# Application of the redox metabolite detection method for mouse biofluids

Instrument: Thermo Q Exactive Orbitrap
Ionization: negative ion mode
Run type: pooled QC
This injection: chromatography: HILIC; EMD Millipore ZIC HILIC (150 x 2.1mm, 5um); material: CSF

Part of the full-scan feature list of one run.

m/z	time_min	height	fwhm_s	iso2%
362.049	9.27	1.2e5	4	-
533.059	9.27	1.1e5	4	-
259.977	9.27	1.1e5	4	-
235.170	9.27	1.0e5	4	-
550.060	9.27	9.5e4	21	-
436.024	9.27	7.4e4	4	-
374.030	9.27	6.5e4	4	-
130.015	9.29	1.6e5	27	-
396.998	9.29	1.4e5	9	-
86.025	9.29	1.1e5	6	-
386.066	9.29	9.8e4	13	-
309.019	9.29	7.8e4	14	-
249.149	9.29	7.1e4	4	-
520.036	9.29	5.5e4	18	-
76.970	9.31	3.5e5	299	-
157.014	9.31	1.7e5	6	-
174.992	9.31	1.4e5	4	-
349.042	9.31	1.3e5	12	-
228.996	9.31	1.0e5	3	-
88.012	9.31	9.6e4	7	-
332.062	9.31	9.5e4	6	-
278.002	9.31	8.1e4	4	-
579.040	9.31	7.9e4	4	-
390.037	9.31	6.0e4	4	-
331.071	9.31	5.6e4	4	-
305.213	9.31	5.4e4	4	-
574.035	9.31	5.4e4	10	-
129.092	9.34	2.1e5	578	-
175.089	9.34	2.1e5	7	-
161.009	9.34	1.7e5	98	-
769.069	9.34	1.5e5	7	-
369.057	9.34	9.6e4	15	-
102.020	9.34	9.3e4	9	-
407.045	9.34	7.9e4	12	-
591.944	9.34	6.0e4	12	-
409.008	9.34	5.0e4	4	-
592.980	9.34	5.0e4	6	-
573.057	9.34	3.9e4	4	-
536.077	9.34	3.8e4	4	-
374.054	9.36	3.3e4	17	-
426.937	9.36	3.3e5	3	17
260.993	9.36	2.2e5	3	-
229.987	9.36	1.3e5	3	-
276.987	9.36	9.8e4	3	-
239.060	9.36	9.2e4	172	-
321.985	9.36	7.6e4	4	-
350.976	9.36	7.5e4	4	-
251.052	9.36	5.8e4	11	-
347.043	9.36	5.2e4	6	-
366.068	9.36	4.1e4	4	-
249.171	9.36	4.0e4	4	-
279.939	9.36	4.0e4	16	-
419.010	9.36	3.9e4	3	-
312.172	9.36	3.5e4	4	-
337.089	9.36	3.5e4	4	-
382.063	9.36	2.8e4	4	-
233.155	9.39	1.5e5	239	-
337.998	9.39	1.1e5	14	-
261.073	9.39	1.0e5	9	-
227.071	9.39	5.7e4	5	-
343.076	9.39	5.4e4	8	-
200.025	9.39	4.0e4	9	-
277.144	9.39	3.7e4	4	-
279.999	9.39	3.5e4	4	-
98.967	9.39	3.5e4	6	-
96.977	9.41	1.3e5	12	-
193.024	9.41	8.2e4	14	-
389.003	9.41	7.7e4	7	-
194.991	9.41	7.3e4	14	-
250.145	9.41	5.1e4	35	-
394.063	9.41	3.9e4	6	-
99.045	9.41	3.8e4	14	-
770.074	9.41	3.3e4	6	-
390.049	9.43	3.0e4	16	-
175.036	9.44	2.9e5	9	-
119.035	9.44	2.7e5	68	-
278.998	9.44	2.4e5	18	-
389.034	9.44	2.1e5	17	-
341.109	9.44	1.9e5	15	-
83.014	9.44	1.3e5	6	-
327.034	9.44	1.2e5	18	-
175.040	9.44	1.1e5	6	-
587.049	9.44	9.4e4	11	-
286.919	9.44	8.8e4	13	-
205.160	9.44	8.1e4	345	-
305.051	9.44	5.9e4	12	-
167.044	9.44	5.8e4	7	-
321.047	9.44	4.9e4	27	-
265.083	9.44	4.2e4	9	-
134.047	9.44	4.0e4	11	-
387.067	9.44	3.8e4	4	-
603.023	9.44	3.2e4	3	-
210.034	9.44	3.0e4	12	-
277.056	9.44	2.9e4	15	-
221.182	9.44	2.8e4	6	-
345.044	9.46	4.4e4	8	-
284.268	9.46	4.0e4	16	-
93.001	9.46	3.7e4	12	-
224.083	9.46	3.7e4	6	-
103.040	9.46	3.1e4	20	-
